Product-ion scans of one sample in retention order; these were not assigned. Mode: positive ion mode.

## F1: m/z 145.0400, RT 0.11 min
mz <- c(122.0192, 121.9661, 120.9808, 102.9702, 99.0440, 97.0076, 85.0284, 84.9598, 56.9653)
intensity <- c(58, 3, 10, 25, 5, 4, 3, 100, 4)

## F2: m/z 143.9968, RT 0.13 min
mz <- c(122.0192, 120.9808, 102.9702, 84.9598, 56.9652)
intensity <- c(13, 11, 24, 100, 3)

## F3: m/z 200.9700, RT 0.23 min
mz <- c(200.9733, 190.9886, 186.9838, 185.9854, 184.0455, 173.0413, 162.9937, 130.0167, 128.0192, 80.9480)
intensity <- c(30, 100, 25, 29, 27, 18, 25, 23, 71, 19)

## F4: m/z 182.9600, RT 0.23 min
mz <- c(159.0172, 149.0081, 137.9980, 137.0021, 136.0011, 119.9877, 118.9915, 117.9904, 99.9797, 58.9537)
intensity <- c(10, 15, 26, 21, 84, 36, 22, 100, 7, 9)

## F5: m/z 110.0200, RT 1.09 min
mz <- c(105.0035, 96.0093, 88.0232, 88.0042, 87.0041, 86.0066, 79.0180, 77.9989, 70.0128, 56.9652)
intensity <- c(3, 11, 10, 6, 100, 4, 19, 7, 3, 11)

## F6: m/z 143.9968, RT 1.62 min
mz <- c(122.0192, 121.9661, 120.9808, 120.0236, 102.9703, 97.0076, 88.0232, 84.9598, 79.0180, 56.9653)
intensity <- c(24, 5, 11, 6, 23, 3, 7, 100, 11, 5)

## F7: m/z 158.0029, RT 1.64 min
mz <- c(153.9559, 146.9613, 135.9454, 128.9508, 125.9606, 125.0025, 106.9919, 97.0076, 78.9973, 55.9349)
intensity <- c(10, 17, 13, 27, 6, 100, 40, 38, 7, 22)

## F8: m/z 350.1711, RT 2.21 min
mz <- c(335.1313, 334.1283, 333.1443, 316.1175, 301.0939, 288.1224, 286.0706, 195.0651)
intensity <- c(8, 100, 6, 16, 13, 4, 6, 12)

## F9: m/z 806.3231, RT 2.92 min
mz <- c(432.1372, 414.1256, 396.1152, 379.1881, 272.0108, 254.0002, 235.9901, 211.9896, 203.1434, 156.0328)
intensity <- c(16, 100, 35, 15, 23, 40, 15, 14, 12, 22)

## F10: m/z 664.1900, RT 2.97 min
mz <- c(664.1948, 646.1845, 546.1224, 545.1213, 529.1248, 528.1184, 527.1102, 525.1320, 468.0965, 136.0758)
intensity <- c(38, 38, 10, 100, 20, 46, 50, 30, 8, 21)

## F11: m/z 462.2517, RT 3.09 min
mz <- c(430.2253, 413.2186, 412.2151, 384.2206, 349.2563, 348.2532, 330.2425, 109.1012)
intensity <- c(5, 12, 100, 10, 4, 37, 4, 4)

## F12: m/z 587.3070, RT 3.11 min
mz <- c(525.2228, 507.2131, 335.1315, 334.1283, 316.1176, 301.0938, 288.1228, 286.0703, 195.0650)
intensity <- c(16, 4, 11, 100, 17, 12, 4, 5, 12)

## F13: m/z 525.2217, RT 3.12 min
mz <- c(335.1310, 334.1282, 316.1175, 301.0938, 288.1224, 286.0705, 246.0762, 195.0652)
intensity <- c(9, 100, 20, 20, 5, 10, 5, 27)

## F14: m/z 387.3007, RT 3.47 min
mz <- c(387.3008, 347.1527, 131.0859, 109.1010, 95.0854, 89.0597, 85.0285, 81.0700, 67.0546)
intensity <- c(100, 1, 1, 1, 1, 1, 1, 1, 1)

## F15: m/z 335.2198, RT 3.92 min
mz <- c(335.2193, 149.0963, 121.0649, 119.0857, 107.0856, 95.0856, 93.0700, 91.0543, 81.0701, 79.0544)
intensity <- c(100, 18, 19, 20, 18, 34, 33, 23, 22, 22)

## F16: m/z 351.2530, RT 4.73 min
mz <- c(351.2502, 319.2269, 121.1018, 109.1017, 95.0856, 93.0699, 81.0701, 73.0650, 69.0702, 67.0547)
intensity <- c(59, 100, 19, 19, 29, 23, 21, 90, 29, 28)

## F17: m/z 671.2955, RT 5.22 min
mz <- c(591.3825, 590.3741, 589.3717, 529.3497, 505.3133, 445.2950)
intensity <- c(5, 29, 100, 13, 5, 11)

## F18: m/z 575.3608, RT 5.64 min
mz <- c(101.0709, 60.0448, 59.0608)
intensity <- c(100, 11, 33)

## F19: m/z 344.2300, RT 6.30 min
mz <- c(327.2016, 133.0865, 89.0596, 62.0650)
intensity <- c(40, 54, 100, 6)

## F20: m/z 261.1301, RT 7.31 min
mz <- c(261.1315, 59.0610)
intensity <- c(100, 20)

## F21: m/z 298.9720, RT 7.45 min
mz <- c(230.9853, 184.8892, 162.9977, 135.0030, 90.9767, 87.0440)
intensity <- c(5, 14, 100, 3, 41, 4)

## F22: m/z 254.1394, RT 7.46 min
mz <- c(254.1398, 213.0627, 186.9934, 118.9715, 110.0474, 87.0441)
intensity <- c(100, 4, 3, 13, 3, 27)

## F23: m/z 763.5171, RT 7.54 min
mz <- c(101.0710, 60.0448, 59.0608)
intensity <- c(100, 11, 36)

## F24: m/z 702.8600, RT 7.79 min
mz <- c(373.1074, 362.9261, 239.8686, 226.9520, 180.0632, 158.9646, 90.9767, 83.8947, 79.9720, 73.0283)
intensity <- c(6, 21, 6, 100, 5, 69, 65, 5, 6, 5)

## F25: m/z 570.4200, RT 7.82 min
mz <- c(440.6519, 298.9724, 230.9857, 162.9981, 158.1239, 90.9767, 73.0288, 62.9261)
intensity <- c(9, 31, 28, 100, 7, 39, 8, 6)

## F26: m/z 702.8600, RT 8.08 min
mz <- c(689.5694, 595.2689, 547.8339, 373.0752, 362.9282, 348.9297, 226.9517, 162.9984, 158.9640, 90.9767)
intensity <- c(4, 4, 4, 4, 14, 4, 100, 4, 53, 46)

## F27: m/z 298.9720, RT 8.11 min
mz <- c(230.9849, 184.8895, 162.9979, 90.9767)
intensity <- c(7, 12, 100, 36)

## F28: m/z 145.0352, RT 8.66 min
mz <- c(122.0193, 121.9662, 120.9809, 102.9703, 97.0077, 84.9598, 56.9653)
intensity <- c(43, 6, 11, 24, 3, 100, 4)

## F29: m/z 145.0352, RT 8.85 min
mz <- c(122.0193, 121.9661, 120.9809, 102.9703, 99.0442, 84.9598, 56.9653)
intensity <- c(36, 4, 11, 25, 4, 100, 4)

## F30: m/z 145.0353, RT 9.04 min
mz <- c(122.0193, 121.9662, 120.9809, 102.9703, 99.0441, 97.0077, 84.9599, 56.9653)
intensity <- c(43, 4, 11, 24, 4, 3, 100, 4)

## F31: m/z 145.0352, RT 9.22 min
mz <- c(122.0192, 121.9664, 120.9808, 102.9703, 99.0441, 97.0077, 84.9598, 56.9653)
intensity <- c(48, 4, 11, 23, 4, 4, 100, 3)

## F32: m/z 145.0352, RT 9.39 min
mz <- c(122.0192, 121.9660, 120.9808, 102.9702, 99.0440, 84.9598, 56.9652)
intensity <- c(49, 4, 11, 25, 3, 100, 3)

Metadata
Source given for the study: environmental samples
Mass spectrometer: Q Exactive
Preparation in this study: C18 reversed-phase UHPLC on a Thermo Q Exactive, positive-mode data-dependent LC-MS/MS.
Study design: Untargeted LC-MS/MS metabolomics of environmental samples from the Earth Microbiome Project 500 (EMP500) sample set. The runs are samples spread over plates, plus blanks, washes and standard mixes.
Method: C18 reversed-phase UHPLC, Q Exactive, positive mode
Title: EMP 500 Metabolomics
